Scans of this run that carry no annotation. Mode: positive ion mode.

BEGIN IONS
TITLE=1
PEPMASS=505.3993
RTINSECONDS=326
59.063 306
470.380 15
470.405 20
487.416 10
505.395 999
END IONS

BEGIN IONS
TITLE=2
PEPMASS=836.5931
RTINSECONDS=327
184.073 123
512.496 12
651.539 15
776.567 14
778.536 999
836.592 234
END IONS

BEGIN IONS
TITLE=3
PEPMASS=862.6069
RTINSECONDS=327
184.074 120
602.522 28
775.575 30
802.491 17
802.523 12
804.550 999
862.607 152
END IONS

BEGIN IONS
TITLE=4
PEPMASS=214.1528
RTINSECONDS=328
85.041 295
113.035 339
127.087 559
131.083 187
154.971 70
155.082 393
172.986 102
197.092 119
197.129 999
214.156 901
END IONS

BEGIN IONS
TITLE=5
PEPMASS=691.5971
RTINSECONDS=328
125.000 21
184.074 999
185.077 328
186.078 141
673.554 46
END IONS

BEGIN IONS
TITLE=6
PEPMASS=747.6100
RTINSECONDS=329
184.073 396
671.557 12
689.560 999
729.585 26
747.605 614
END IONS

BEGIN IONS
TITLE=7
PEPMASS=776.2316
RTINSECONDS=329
281.051 132
341.019 123
355.069 334
371.100 329
429.086 142
445.122 182
503.107 134
593.451 522
717.446 581
776.234 999
END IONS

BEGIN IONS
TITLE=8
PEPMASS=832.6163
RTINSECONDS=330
184.074 308
503.330 28
563.363 53
647.456 229
687.487 91
731.546 59
733.549 62
745.500 31
774.561 999
801.517 38
END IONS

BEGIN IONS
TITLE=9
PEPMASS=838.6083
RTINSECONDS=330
184.072 107
753.517 28
780.552 999
838.606 265
END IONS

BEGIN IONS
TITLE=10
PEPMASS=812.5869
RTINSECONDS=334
184.074 160
450.300 10
459.267 11
576.514 10
627.526 39
693.450 20
752.517 60
754.538 999
794.589 16
794.614 11
END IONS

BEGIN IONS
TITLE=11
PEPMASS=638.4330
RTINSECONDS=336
88.114 72
271.207 24
279.115 20
335.176 34
453.121 35
509.185 164
551.328 17
565.247 136
621.311 999
638.426 464
END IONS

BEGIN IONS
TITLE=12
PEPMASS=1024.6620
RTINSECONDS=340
264.269 129
502.497 85
520.509 847
538.516 188
682.568 121
778.533 101
844.617 187
862.626 108
1006.669 999
1007.512 70
END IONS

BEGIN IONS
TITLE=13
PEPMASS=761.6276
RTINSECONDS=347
184.073 253
703.576 999
761.628 144
END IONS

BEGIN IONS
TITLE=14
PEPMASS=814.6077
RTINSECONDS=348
184.073 127
756.554 999
814.603 206
END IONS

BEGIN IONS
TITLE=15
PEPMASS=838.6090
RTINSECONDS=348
184.073 116
780.556 999
838.609 196
END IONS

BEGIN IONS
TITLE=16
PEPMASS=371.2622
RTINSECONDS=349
104.108 19
129.054 22
136.933 30
162.947 250
184.074 31
222.020 60
252.156 27
264.265 95
362.259 267
371.266 999
END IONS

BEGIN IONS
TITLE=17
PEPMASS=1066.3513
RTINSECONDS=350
184.074 209
542.489 32
666.482 108
667.490 75
703.577 999
704.580 491
723.256 16
725.556 735
726.554 300
1066.347 728
END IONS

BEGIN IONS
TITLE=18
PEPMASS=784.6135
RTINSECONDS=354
125.000 46
184.073 999
185.076 476
186.078 222
782.069 61
END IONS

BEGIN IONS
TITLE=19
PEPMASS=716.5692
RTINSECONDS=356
184.072 186
264.268 112
506.494 35
518.493 150
520.511 24
536.503 183
574.489 18
575.495 209
698.557 527
716.560 999
END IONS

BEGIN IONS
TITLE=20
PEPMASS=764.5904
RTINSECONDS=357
184.073 143
337.274 86
579.533 12
623.504 999
706.539 457
END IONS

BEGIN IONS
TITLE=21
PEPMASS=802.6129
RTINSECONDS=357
184.073 222
219.173 313
220.177 134
597.488 22
603.525 18
619.469 310
743.459 299
744.552 999
785.530 71
END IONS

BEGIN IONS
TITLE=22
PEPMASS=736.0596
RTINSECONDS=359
184.072 251
185.077 101
186.075 76
502.506 82
546.525 67
552.536 160
676.528 205
706.508 47
717.593 56
736.056 999
END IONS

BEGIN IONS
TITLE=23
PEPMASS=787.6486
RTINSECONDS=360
184.072 345
185.078 38
544.523 16
646.503 28
708.465 29
727.558 19
727.586 55
728.475 15
729.587 999
782.583 41
END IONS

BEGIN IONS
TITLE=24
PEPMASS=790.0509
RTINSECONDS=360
184.074 216
645.497 64
692.484 57
731.591 87
732.556 999
751.562 118
751.598 60
756.560 85
780.547 90
790.047 456
END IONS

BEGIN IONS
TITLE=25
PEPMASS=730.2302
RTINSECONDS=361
125.000 30
184.073 999
185.077 111
705.606 13
712.584 27
727.570 44
728.260 15
END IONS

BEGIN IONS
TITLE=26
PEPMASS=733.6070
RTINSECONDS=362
86.098 31
125.000 79
166.063 15
184.073 999
185.076 447
497.343 18
550.489 17
731.217 90
END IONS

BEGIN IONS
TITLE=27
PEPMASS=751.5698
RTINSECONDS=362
184.074 13
450.301 11
476.311 13
504.347 20
549.495 13
566.521 10
568.506 115
692.499 180
733.589 10
751.567 999
END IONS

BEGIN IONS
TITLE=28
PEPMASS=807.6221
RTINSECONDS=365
86.098 39
125.000 97
184.073 999
185.076 405
497.344 27
804.996 150
END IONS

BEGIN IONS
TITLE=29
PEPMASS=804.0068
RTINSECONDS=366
125.002 21
184.073 574
185.075 69
621.470 18
621.492 49
745.465 37
758.581 41
782.558 999
783.572 738
784.569 330
END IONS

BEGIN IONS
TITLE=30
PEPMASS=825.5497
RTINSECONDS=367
184.077 93
478.316 89
550.333 238
623.479 29
642.497 59
766.570 64
767.545 32
767.570 128
767.600 96
825.546 999
END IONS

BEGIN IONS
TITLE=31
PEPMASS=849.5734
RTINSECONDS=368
184.076 719
219.182 147
718.600 999
732.529 134
732.551 134
734.578 135
760.583 274
762.595 549
791.583 350
800.522 281
END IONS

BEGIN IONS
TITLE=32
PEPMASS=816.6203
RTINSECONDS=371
184.073 138
631.554 15
758.568 999
782.564 19
816.617 226
END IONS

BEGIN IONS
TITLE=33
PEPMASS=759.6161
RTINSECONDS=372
86.098 48
125.000 112
184.073 999
184.857 42
184.961 58
185.075 391
496.340 32
497.343 43
576.507 24
757.149 171
END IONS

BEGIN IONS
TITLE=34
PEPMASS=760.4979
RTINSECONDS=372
86.097 26
125.000 63
184.073 999
185.076 525
186.077 271
497.344 18
498.345 16
758.145 89
END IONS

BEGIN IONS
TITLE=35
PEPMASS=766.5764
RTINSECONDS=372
184.073 212
579.537 12
580.542 15
581.544 72
623.502 26
624.507 46
625.511 350
758.568 673
766.567 999
END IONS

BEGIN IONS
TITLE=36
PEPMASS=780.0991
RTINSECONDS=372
146.981 61
184.073 510
185.075 46
575.501 162
597.485 533
721.475 629
758.569 549
759.571 999
760.575 481
END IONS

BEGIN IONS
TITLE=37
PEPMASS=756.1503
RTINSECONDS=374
184.073 999
185.079 59
754.143 28
END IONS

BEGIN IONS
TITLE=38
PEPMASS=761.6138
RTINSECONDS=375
125.000 35
184.074 999
185.077 498
186.078 392
187.081 56
759.148 52
END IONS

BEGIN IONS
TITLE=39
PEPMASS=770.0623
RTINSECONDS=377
184.073 106
579.536 132
580.537 999
581.541 162
597.487 26
722.479 32
752.552 63
758.568 191
759.572 170
770.058 57
END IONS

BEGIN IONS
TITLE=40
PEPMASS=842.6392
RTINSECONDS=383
184.073 120
784.584 999
842.636 216
END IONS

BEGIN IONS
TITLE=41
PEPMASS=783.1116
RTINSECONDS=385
86.099 15
125.000 28
184.073 999
185.077 49
747.505 14
758.570 61
759.573 40
780.553 62
781.560 53
END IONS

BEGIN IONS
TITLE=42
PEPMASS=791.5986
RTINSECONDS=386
184.073 403
185.077 63
602.521 17
605.552 130
606.554 999
650.523 127
789.036 20
END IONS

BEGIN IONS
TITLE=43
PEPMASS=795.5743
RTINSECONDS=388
184.075 508
185.078 88
579.537 448
606.555 72
612.507 52
623.503 112
736.497 87
747.493 144
778.557 83
784.586 999
END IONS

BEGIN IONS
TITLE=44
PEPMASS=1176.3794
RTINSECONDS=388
184.074 81
758.560 57
759.582 62
766.580 90
767.577 70
784.587 999
785.589 119
806.574 30
808.579 78
810.599 49
END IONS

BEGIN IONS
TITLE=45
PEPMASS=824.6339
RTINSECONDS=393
184.073 613
185.077 121
186.079 46
766.570 999
END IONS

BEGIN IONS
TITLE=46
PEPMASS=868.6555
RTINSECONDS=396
184.073 126
768.594 51
769.595 79
785.593 63
810.600 999
868.653 329
END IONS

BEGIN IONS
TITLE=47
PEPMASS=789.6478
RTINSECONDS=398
184.074 260
437.315 160
760.589 81
761.595 25
762.590 34
771.645 54
782.555 37
783.570 29
784.570 24
789.640 999
END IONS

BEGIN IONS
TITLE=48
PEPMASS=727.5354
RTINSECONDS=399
361.274 41
362.281 85
363.284 122
364.269 47
364.286 48
365.267 90
366.274 68
585.518 40
586.526 112
727.533 999
END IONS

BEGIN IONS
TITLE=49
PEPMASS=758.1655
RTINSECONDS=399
125.000 27
184.074 999
185.078 48
739.605 18
END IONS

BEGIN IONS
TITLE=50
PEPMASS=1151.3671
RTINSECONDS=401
184.073 77
577.507 15
599.498 45
723.491 93
758.589 13
760.583 785
761.584 57
782.566 999
783.567 69
1151.355 384
END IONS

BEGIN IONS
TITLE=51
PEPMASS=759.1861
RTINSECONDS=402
125.001 29
184.074 999
185.076 112
757.156 18
END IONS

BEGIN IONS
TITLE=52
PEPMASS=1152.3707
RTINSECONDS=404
184.073 105
724.500 92
758.608 48
760.581 805
761.588 550
762.596 113
782.564 726
783.567 577
784.569 290
1152.361 999
END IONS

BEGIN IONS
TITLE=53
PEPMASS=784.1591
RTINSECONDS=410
184.072 999
185.076 47
782.085 35
END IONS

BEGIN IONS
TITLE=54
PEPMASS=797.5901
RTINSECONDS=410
146.982 20
184.073 463
185.079 49
603.531 32
608.570 155
625.519 123
749.507 145
786.601 999
787.607 78
788.613 30
END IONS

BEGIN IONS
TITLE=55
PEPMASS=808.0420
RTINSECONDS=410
125.002 17
146.979 18
184.073 543
185.077 73
603.533 73
625.505 109
749.513 168
786.605 744
787.604 999
788.605 430
END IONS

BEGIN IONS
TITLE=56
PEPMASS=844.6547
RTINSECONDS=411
184.074 139
786.602 999
844.648 338
END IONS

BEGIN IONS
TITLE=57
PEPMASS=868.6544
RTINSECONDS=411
184.073 101
502.328 29
683.427 11
808.556 24
810.597 999
868.659 105
END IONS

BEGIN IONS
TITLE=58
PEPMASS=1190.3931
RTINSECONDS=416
184.073 96
625.516 41
749.511 47
774.597 65
786.603 999
787.606 237
788.605 73
808.585 874
809.583 89
810.596 50
END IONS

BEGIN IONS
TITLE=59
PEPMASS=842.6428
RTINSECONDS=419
184.073 177
455.190 29
459.220 50
657.582 53
739.457 330
782.501 999
783.523 146
784.584 825
786.580 30
786.605 32
END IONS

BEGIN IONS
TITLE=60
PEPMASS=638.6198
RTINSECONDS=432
271.207 71
279.115 46
283.264 474
311.295 461
335.184 43
453.132 34
509.187 207
565.251 247
603.512 31
621.309 999
END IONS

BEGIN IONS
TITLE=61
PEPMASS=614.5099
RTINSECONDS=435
100.113 312
267.005 13
281.016 88
550.565 37
563.319 37
563.350 149
579.391 50
597.377 77
597.394 57
614.517 999
END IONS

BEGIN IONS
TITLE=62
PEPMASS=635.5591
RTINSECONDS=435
335.259 64
336.263 71
337.273 506
338.277 623
339.290 106
340.290 118
526.475 29
600.505 999
617.514 27
618.515 905
END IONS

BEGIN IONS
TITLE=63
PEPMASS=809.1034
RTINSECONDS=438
184.073 326
505.341 61
506.357 133
624.566 114
625.569 252
749.564 472
750.551 104
788.616 279
789.613 150
809.100 999
END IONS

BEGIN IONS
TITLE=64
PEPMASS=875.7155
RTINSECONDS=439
184.073 101
788.616 999
817.656 13
END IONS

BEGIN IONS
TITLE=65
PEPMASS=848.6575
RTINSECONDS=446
184.074 138
761.589 6
789.611 20
790.622 111
848.654 999
END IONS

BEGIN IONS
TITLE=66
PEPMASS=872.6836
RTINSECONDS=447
184.073 115
814.632 999
END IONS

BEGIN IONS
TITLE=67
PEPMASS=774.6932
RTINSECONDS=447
86.098 12
125.000 33
184.073 999
185.076 277
633.581 20
756.648 98
772.181 39
END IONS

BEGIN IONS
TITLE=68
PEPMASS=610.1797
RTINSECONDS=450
221.084 69
267.001 67
281.052 74
311.260 199
313.275 48
339.290 220
355.069 448
575.506 416
593.514 48
610.184 999
END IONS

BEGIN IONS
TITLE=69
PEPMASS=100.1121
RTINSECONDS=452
53.042 41
55.058 999
83.088 815
100.115 702
END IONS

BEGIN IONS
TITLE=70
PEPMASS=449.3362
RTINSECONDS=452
59.064 116
162.946 99
184.077 25
222.024 55
262.254 52
350.345 23
410.308 173
419.311 999
419.811 58
449.334 270
END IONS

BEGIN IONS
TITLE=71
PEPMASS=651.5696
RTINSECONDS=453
59.063 254
135.079 37
264.265 102
282.276 40
534.529 248
552.536 87
552.569 35
633.581 30
633.627 38
651.566 999
END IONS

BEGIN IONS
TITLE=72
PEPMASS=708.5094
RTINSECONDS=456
184.074 7
383.139 6
439.195 30
495.265 139
551.330 202
567.555 10
607.392 239
663.454 542
667.238 82
708.511 999
END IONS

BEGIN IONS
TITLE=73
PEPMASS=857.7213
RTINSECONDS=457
184.072 164
758.577 15
781.659 12
797.638 12
798.616 11
799.666 999
857.719 187
END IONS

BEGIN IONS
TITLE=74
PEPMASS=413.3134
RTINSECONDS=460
100.113 39
162.947 152
222.020 86
240.026 28
264.270 56
281.188 69
319.187 24
398.304 27
404.305 265
413.313 999
END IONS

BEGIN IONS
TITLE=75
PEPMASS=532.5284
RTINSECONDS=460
89.061 102
115.020 60
143.016 183
151.096 437
329.213 338
333.299 73
403.242 47
515.417 805
515.490 67
532.526 999
END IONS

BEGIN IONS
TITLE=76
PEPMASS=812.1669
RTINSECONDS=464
184.074 850
750.577 241
752.584 231
776.592 201
777.597 202
787.670 750
788.674 739
809.651 999
810.655 931
812.164 871
END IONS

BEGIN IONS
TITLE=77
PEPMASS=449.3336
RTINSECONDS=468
59.063 869
84.084 37
121.099 33
184.077 54
251.154 95
350.346 112
409.816 161
410.329 40
419.329 999
END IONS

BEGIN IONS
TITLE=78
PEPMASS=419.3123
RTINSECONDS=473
59.063 138
71.084 22
100.118 26
127.146 202
149.023 999
167.032 149
275.167 128
336.148 47
384.290 151
419.310 874
END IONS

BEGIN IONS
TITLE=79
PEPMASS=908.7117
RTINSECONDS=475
184.073 86
764.589 13
823.673 79
826.669 13
850.666 999
908.721 217
END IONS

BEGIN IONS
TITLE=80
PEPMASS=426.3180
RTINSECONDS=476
83.087 58
86.098 20
100.112 479
136.934 17
162.946 149
183.083 29
222.027 42
262.248 69
417.312 276
426.317 999
END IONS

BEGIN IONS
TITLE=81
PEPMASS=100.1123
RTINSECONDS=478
53.041 40
55.058 999
83.087 728
100.114 637
END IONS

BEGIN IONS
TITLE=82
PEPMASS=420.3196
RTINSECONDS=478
149.022 39
162.947 123
250.253 40
264.264 117
288.197 43
313.008 108
325.038 48
403.144 61
411.314 209
420.321 999
END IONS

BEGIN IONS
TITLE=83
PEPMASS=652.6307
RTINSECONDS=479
59.062 98
355.284 197
379.281 151
407.308 51
435.345 131
519.441 94
547.471 68
575.507 72
576.573 56
652.635 999
END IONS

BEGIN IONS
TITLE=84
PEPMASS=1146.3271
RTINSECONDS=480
281.054 48
355.070 134
371.102 106
429.082 43
429.098 41
445.119 65
651.150 46
823.661 68
1111.238 49
1146.326 999
END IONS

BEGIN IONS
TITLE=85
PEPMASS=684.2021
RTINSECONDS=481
147.065 15
207.032 22
221.083 46
267.001 17
281.052 28
341.018 172
355.069 121
429.088 259
489.057 11
684.203 999
END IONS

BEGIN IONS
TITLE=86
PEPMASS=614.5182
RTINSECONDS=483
100.114 216
281.016 32
295.025 19
314.271 37
315.274 18
340.291 24
429.231 26
579.526 109
597.384 41
614.516 999
END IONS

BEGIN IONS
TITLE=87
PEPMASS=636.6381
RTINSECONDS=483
59.063 131
264.270 181
282.279 61
337.267 50
339.293 40
537.539 106
600.599 55
601.512 35
618.615 504
636.638 999
END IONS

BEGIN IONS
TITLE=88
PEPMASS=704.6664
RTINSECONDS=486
59.063 102
100.113 6
184.073 94
185.076 22
262.249 9
628.588 14
628.617 17
702.313 9
702.462 6
704.666 999
END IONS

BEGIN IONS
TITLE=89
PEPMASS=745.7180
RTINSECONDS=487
184.075 28
262.253 87
264.268 98
282.278 14
598.585 27
604.532 24
610.591 90
628.601 999
646.612 318
745.720 274
END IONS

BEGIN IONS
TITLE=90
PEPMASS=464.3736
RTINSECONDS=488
74.098 999
88.114 209
171.136 93
194.090 99
343.014 214
413.806 434
434.836 74
447.125 113
447.367 226
464.378 794
END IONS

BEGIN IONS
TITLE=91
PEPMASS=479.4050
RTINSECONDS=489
59.061 19
88.078 198
88.113 999
89.087 27
89.116 362
162.944 31
410.338 157
419.339 67
428.817 17
428.847 135
END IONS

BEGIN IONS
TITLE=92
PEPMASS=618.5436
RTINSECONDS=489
88.076 999
88.110 92
251.263 208
END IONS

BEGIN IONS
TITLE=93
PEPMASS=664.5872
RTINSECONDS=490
264.268 259
339.288 184
365.304 84
367.319 66
616.605 93
628.602 221
629.546 453
646.611 999
647.560 128
664.595 527
END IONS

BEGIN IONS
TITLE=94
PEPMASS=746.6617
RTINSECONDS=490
100.113 241
184.071 890
262.253 249
264.263 102
282.282 109
605.532 116
605.561 286
611.607 175
629.608 999
647.615 236
END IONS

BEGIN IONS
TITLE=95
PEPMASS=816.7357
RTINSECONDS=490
86.098 18
125.000 56
184.073 999
185.075 364
758.568 36
798.692 176
814.092 72
END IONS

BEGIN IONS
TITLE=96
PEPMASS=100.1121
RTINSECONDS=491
53.042 39
55.058 999
58.068 11
83.088 739
100.114 659
END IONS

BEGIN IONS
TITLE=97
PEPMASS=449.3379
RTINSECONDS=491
59.063 384
350.203 17
350.351 17
366.230 53
410.332 300
418.001 57
419.344 343
419.830 114
428.347 38
449.337 999
END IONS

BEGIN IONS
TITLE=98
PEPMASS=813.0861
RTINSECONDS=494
184.075 999
264.265 269
614.639 274
632.630 605
778.602 118
787.611 190
788.645 119
794.695 910
809.649 302
810.588 169
END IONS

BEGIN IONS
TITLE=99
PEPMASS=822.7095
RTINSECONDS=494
184.071 15
633.636 11
638.644 11
639.650 55
762.643 15
763.580 14
763.638 167
764.610 16
815.697 35
822.707 999
END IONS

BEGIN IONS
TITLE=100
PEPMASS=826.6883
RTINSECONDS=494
184.073 283
654.614 127
664.650 10
778.607 279
797.152 17
797.689 18
815.698 999
816.680 13
816.711 16
END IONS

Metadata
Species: Homo sapiens
Treatment: peak exercise
Clinical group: healthy control
Method: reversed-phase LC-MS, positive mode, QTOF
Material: plasma
Project: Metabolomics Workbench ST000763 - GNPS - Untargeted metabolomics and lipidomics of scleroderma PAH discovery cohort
